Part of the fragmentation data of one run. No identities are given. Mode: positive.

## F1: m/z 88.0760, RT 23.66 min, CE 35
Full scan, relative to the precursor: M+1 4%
strong (>30%): 88.0761
medium (5-30%): 70.0657
weak (<5%): 52.9371

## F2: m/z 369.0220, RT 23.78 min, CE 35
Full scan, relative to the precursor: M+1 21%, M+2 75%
strong (>30%): 154.0773 369.0226
medium (5-30%): 137.9057 186.9278 196.9347 204.9950 214.9459 232.9567 255.9700 272.9658 274.9819 316.0074 324.3268

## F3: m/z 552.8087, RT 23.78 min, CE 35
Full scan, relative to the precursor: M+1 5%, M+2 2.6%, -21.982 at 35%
strong (>30%): 128.9534
weak (<5%): 91.2248 117.8415 426.0165 427.5467

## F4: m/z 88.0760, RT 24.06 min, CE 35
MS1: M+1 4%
strong (>30%): 88.0761
medium (5-30%): 70.0657
weak (<5%): 53.9387 55.0496 55.9068

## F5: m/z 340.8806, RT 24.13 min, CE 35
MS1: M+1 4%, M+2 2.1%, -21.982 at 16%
strong (>30%): 128.9534
weak (<5%): 234.9170

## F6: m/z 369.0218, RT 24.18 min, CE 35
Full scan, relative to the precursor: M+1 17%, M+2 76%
strong (>30%): 154.0772 369.0225
medium (5-30%): 137.9060 196.9349 198.0980 214.9450 232.9542 255.9724 274.9820 277.7014 316.0091 324.3249
weak (<5%): 64.9231 242.1276

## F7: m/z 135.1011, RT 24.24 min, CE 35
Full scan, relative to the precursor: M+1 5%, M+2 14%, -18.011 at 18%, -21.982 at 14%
strong (>30%): 54.5005 56.1837 64.5634 93.0706 107.0865

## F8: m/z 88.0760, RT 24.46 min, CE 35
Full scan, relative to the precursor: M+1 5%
strong (>30%): 70.0657 88.0761
weak (<5%): 69.5225

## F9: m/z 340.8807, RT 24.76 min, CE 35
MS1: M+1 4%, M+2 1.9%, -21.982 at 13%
strong (>30%): 128.9534
weak (<5%): 234.9177

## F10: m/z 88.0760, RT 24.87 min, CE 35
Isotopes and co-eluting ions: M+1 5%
strong (>30%): 88.0761
medium (5-30%): 70.0657
weak (<5%): 74.9274

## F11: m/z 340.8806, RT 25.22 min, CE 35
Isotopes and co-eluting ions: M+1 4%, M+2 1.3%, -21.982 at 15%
strong (>30%): 128.9534
weak (<5%): 234.9178

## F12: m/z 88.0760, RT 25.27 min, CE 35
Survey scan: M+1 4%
strong (>30%): 88.0761
medium (5-30%): 70.0656
weak (<5%): 50.3242 66.1507 84.6157

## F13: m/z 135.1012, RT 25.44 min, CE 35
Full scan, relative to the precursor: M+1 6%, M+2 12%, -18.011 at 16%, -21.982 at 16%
strong (>30%): 52.2609 70.2347 73.0653

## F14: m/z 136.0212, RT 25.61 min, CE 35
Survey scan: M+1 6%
strong (>30%): 136.0213
weak (<5%): 65.8859 73.8867

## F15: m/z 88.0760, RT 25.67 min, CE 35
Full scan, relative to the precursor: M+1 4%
strong (>30%): 88.0761
medium (5-30%): 70.0657
weak (<5%): 58.2883 64.3161

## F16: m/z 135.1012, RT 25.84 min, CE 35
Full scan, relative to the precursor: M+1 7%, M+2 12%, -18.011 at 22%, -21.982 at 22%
strong (>30%): 66.1824 72.8698 101.1145

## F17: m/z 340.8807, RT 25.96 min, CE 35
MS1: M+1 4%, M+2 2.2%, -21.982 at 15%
strong (>30%): 128.9534
weak (<5%): 234.9174

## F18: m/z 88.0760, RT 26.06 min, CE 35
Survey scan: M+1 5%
strong (>30%): 88.0761
medium (5-30%): 70.0657
weak (<5%): 68.9379 77.1015

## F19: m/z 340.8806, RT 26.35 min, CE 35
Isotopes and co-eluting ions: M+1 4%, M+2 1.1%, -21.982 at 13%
strong (>30%): 128.9534
weak (<5%): 234.9173

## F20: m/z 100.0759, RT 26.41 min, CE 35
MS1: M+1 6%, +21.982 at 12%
strong (>30%): 100.0759
medium (5-30%): 83.0860

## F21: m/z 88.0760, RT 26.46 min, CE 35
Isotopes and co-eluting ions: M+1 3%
strong (>30%): 88.0761
medium (5-30%): 70.0657

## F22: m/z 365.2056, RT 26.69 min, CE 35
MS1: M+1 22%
strong (>30%): 193.1332
medium (5-30%): 97.0075 105.9862 128.9546 275.0590
weak (<5%): 57.0181 67.0160

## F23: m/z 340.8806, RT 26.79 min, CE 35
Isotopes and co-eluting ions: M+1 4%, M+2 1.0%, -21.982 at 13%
strong (>30%): 128.9534
weak (<5%): 234.9171

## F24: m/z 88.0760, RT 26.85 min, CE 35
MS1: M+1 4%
strong (>30%): 88.0761
medium (5-30%): 70.0657
weak (<5%): 74.8895

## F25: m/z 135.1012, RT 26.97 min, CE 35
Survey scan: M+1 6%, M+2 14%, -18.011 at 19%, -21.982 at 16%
strong (>30%): 53.8370 59.3696 65.4208 91.2245 103.9644 125.5408

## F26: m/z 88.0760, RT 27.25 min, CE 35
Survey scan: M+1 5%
strong (>30%): 88.0761
medium (5-30%): 70.0657
weak (<5%): 77.9951

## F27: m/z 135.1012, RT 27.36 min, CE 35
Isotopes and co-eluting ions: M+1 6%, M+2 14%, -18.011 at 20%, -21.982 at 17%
strong (>30%): 51.1024 51.9270 60.9520 69.4573 73.8405 93.6870

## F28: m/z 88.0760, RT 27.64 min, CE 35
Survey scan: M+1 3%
strong (>30%): 88.0761
medium (5-30%): 70.0657

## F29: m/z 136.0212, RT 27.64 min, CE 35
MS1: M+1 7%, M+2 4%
strong (>30%): 136.0213
weak (<5%): 94.9552

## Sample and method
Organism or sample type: Mus musculus
Instrument: Thermo Q Exactive Orbitrap
Preparation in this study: Tissue homogenized in cold 80% methanol, dried, reconstituted in 50% acetonitrile; HILIC (ZIC-pHILIC) on Vanquish UHPLC with Q Exactive, polarity switching, 13C-glucose tracing.
Method: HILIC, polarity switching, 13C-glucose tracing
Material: placenta
Genotype: Akita (diabetic dam)
Sample: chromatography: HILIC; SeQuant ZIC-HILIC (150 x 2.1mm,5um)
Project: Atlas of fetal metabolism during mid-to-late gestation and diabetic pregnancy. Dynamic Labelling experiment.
